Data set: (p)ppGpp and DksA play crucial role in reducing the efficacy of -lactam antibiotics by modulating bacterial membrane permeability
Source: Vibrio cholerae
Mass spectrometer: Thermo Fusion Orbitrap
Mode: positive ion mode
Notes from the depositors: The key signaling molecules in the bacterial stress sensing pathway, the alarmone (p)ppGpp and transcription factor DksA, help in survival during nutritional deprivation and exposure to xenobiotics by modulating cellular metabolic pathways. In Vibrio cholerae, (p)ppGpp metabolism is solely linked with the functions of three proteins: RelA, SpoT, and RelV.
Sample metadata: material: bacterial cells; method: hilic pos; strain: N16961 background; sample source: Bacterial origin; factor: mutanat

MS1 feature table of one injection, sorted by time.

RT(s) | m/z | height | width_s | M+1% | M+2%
187 | 314.2075 | 3.1e4 | 9 | - | -
187 | 361.2082 | 3.0e4 | 9 | - | -
187 | 300.1919 | 2.6e4 | 11 | - | -
187 | 526.2554 | 2.3e4 | 9 | - | -
187 | 166.0863 | 1.3e4 | 30 | - | -
187 | 425.2760 | 1.2e4 | 11 | - | -
187 | 260.1856 | 1.0e4 | 25 | - | -
187 | 116.0165 | 7.5e3 | 44 | - | -
187 | 116.0707 | 5.9e3 | 28 | - | -
187 | 550.6287 | 5.8e3 | 34 | - | -
188 | 285.0829 | 5.2e4 | 5 | - | -
188 | 291.2278 | 4.8e4 | 7 | - | -
188 | 484.2542 | 4.4e4 | 181 | - | -
188 | 323.0389 | 3.3e4 | 5 | - | -
188 | 153.0407 | 2.1e4 | 5 | - | -
188 | 361.1395 | 2.1e4 | 9 | - | -
188 | 214.2530 | 1.8e4 | 9 | - | -
188 | 223.9390 | 1.4e4 | 16 | - | -
188 | 112.1205 | 1.2e4 | 12 | - | -
188 | 256.2635 | 1.0e4 | 14 | - | -
188 | 151.0035 | 9.2e3 | 18 | - | -
188 | 387.3219 | 9.0e3 | 9 | - | -
188 | 113.0572 | 8.6e3 | 25 | - | -
188 | 522.5973 | 6.8e3 | 55 | - | -
188 | 238.1160 | 6.5e3 | 14 | - | -
190 | 200.2373 | 5.3e4 | 9 | - | -
190 | 410.2053 | 4.4e4 | 7 | - | -
190 | 430.3025 | 2.8e4 | 7 | - | -
190 | 171.9884 | 2.1e4 | 18 | - | -
190 | 228.2321 | 2.0e4 | 19 | - | -
190 | 112.0654 | 1.4e4 | 16 | - | -
190 | 575.3189 | 1.4e4 | 7 | - | -
190 | 663.4537 | 1.3e4 | 56 | - | -
190 | 394.1974 | 1.1e4 | 12 | - | -
190 | 281.8976 | 1.1e4 | 7 | - | -
190 | 371.8042 | 1.1e4 | 12 | - | -
190 | 112.0627 | 9.8e3 | 12 | - | -
190 | 189.9604 | 9.8e3 | 14 | - | -
190 | 284.2948 | 9.0e3 | 21 | - | -
190 | 340.1446 | 8.5e3 | 14 | - | -
190 | 205.1183 | 7.7e3 | 9 | - | -
190 | 71.0857 | 7.3e3 | 122 | - | -
190 | 250.9580 | 7.0e3 | 7 | - | -
190 | 282.2792 | 6.1e3 | 44 | - | -
192 | 245.0757 | 5.9e4 | 11 | - | -
192 | 187.9623 | 5.4e4 | 12 | - | -
192 | 297.8716 | 1.7e4 | 11 | - | -
192 | 226.2167 | 1.6e4 | 9 | - | -
192 | 112.0394 | 1.5e4 | 14 | - | -
192 | 523.6640 | 1.5e4 | 14 | - | -
192 | 112.0367 | 1.5e4 | 16 | - | -
192 | 521.6668 | 1.3e4 | 9 | - | -
192 | 299.8688 | 1.2e4 | 11 | - | -
192 | 207.9651 | 1.2e4 | 18 | - | -
192 | 373.8016 | 1.1e4 | 9 | - | -
192 | 361.7124 | 1.1e4 | 11 | - | -
192 | 354.2851 | 1.1e4 | 241 | - | -
192 | 357.8275 | 1.1e4 | 11 | - | -
192 | 223.1362 | 1.0e4 | 9 | - | -
192 | 271.8059 | 9.9e3 | 46 | - | -
192 | 223.0627 | 9.8e3 | 11 | - | -
192 | 255.2431 | 8.9e3 | 79 | - | -
192 | 355.8301 | 8.8e3 | 16 | - | -
192 | 347.7358 | 8.2e3 | 12 | - | -
192 | 94.0401 | 8.1e3 | 11 | - | -
192 | 215.8445 | 7.9e3 | 9 | - | -
192 | 365.7073 | 7.8e3 | 9 | - | -
192 | 507.6900 | 7.4e3 | 19 | - | -
192 | 431.7601 | 7.1e3 | 9 | - | -
192 | 266.0539 | 7.1e3 | 19 | - | -
192 | 286.2378 | 7.1e3 | 11 | - | -
192 | 458.7793 | 6.9e3 | 7 | - | -
192 | 414.6182 | 6.2e3 | 9 | - | -
192 | 775.8554 | 5.9e3 | 9 | - | -
192 | 94.9297 | 5.8e3 | 7 | - | -
194 | 262.7580 | 4.6e4 | 12 | - | -
194 | 260.7609 | 4.4e4 | 14 | - | -
194 | 293.2435 | 3.8e4 | 16 | 17 | -
194 | 299.3058 | 3.4e4 | 7 | - | -
194 | 338.6879 | 2.8e4 | 11 | - | -
194 | 139.9147 | 2.5e4 | 14 | - | -
194 | 297.2902 | 2.4e4 | 9 | - | -
194 | 244.7869 | 2.3e4 | 12 | - | -
194 | 334.6934 | 2.3e4 | 12 | - | -
194 | 213.8472 | 2.1e4 | 14 | - | -
194 | 264.7555 | 2.0e4 | 12 | - | -
194 | 287.7798 | 1.9e4 | 12 | - | -
194 | 470.5793 | 1.9e4 | 12 | - | -
194 | 289.7771 | 1.7e4 | 12 | - | -
194 | 363.3231 | 1.6e4 | 5 | - | -
194 | 363.7097 | 1.5e4 | 12 | - | -
194 | 396.6466 | 1.3e4 | 9 | - | -
194 | 472.5765 | 1.2e4 | 11 | - | -
194 | 505.6925 | 1.1e4 | 9 | - | -
194 | 488.5505 | 1.1e4 | 9 | - | -
194 | 188.8253 | 1.1e4 | 12 | - | -
194 | 340.6855 | 1.0e4 | 9 | - | -
194 | 544.5116 | 1.0e4 | 7 | - | -
194 | 392.6519 | 8.8e3 | 9 | - | -
194 | 560.4861 | 8.7e3 | 7 | - | -
